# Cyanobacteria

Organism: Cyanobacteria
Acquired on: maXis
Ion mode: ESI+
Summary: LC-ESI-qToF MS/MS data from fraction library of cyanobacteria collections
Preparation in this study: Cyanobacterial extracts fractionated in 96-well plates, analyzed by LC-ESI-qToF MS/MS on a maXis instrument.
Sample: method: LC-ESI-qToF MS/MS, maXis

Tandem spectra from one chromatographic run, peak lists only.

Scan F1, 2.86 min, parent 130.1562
strong (>30%): 130.159
medium (5-30%): 112.959 117.005 116.978 121.019 92.980 108.997 122.980
weak (<5%): 90.001 113.969 120.962 91.005 104.049 126.970

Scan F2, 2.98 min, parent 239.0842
strong (>30%): 162.973 180.982 219.101
medium (5-30%): 219.947 152.988 237.112 224.958 133.021 216.920 84.962 176.979 195.049 200.067 219.142 159.079 207.122 152.961 117.923

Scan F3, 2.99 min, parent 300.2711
strong (>30%): 219.095 131.084 193.166 281.070 282.099 263.188 203.066 150.976 219.968 258.244 153.977 162.973 263.081 262.085 167.100 280.076 285.145 241.012

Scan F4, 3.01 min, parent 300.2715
strong (>30%): 235.161 140.144 220.096 223.939 236.157 261.177 227.031 221.079 245.052 162.027 88.999 91.054 143.056 225.110 240.981 184.010 220.009 284.132

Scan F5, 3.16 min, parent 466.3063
strong (>30%): 412.284 430.296
medium (5-30%): 448.303 337.255 431.296 413.292 213.164 432.300 211.148 338.258 414.290 169.095 123.115 209.131 227.142 223.142 119.086 449.309

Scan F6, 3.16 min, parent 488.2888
strong (>30%): 413.270 151.045 172.048 472.211 232.987 289.790 292.234 396.271 463.107 470.278 372.201 432.281 221.127 159.014 349.195 471.303 485.310 247.063

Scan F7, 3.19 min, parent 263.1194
strong (>30%): 183.135
medium (5-30%): 184.139 101.001 156.133 107.086 147.985 245.078 191.070 221.002 228.106 165.056 107.959 154.982 182.986 186.114 221.117 217.043 163.111

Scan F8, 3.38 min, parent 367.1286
strong (>30%): 365.190
medium (5-30%): 179.067 303.189 263.175 350.268 279.120 221.124 365.350 209.119 221.097 334.217 129.061 350.017 201.128 330.936 324.006 351.265 207.088

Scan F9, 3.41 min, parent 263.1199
strong (>30%): 261.108
medium (5-30%): 183.135 185.082 226.082 244.976 171.060 229.074 214.063 214.135 148.929 186.117 135.077 166.985 172.045 179.964 181.119 188.110 200.958

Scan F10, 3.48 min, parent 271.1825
strong (>30%): 194.990 207.131 133.101 217.126 139.116 137.095 157.062 262.140 246.913 254.238 202.947 155.106 205.094 206.190 191.957 251.112 223.195 108.087

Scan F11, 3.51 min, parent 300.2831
strong (>30%): 162.971 223.132 225.090 165.131 180.986 202.055 256.232 185.198 179.972 257.121 240.003 255.130 298.312 223.204 237.132 149.184 279.924 178.167

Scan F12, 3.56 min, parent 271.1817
strong (>30%): 161.056 109.101 258.032 212.189 143.084 231.008 255.926 269.271 124.002 142.092 170.956 238.141 239.113 131.086 155.113 195.000 195.139 231.138
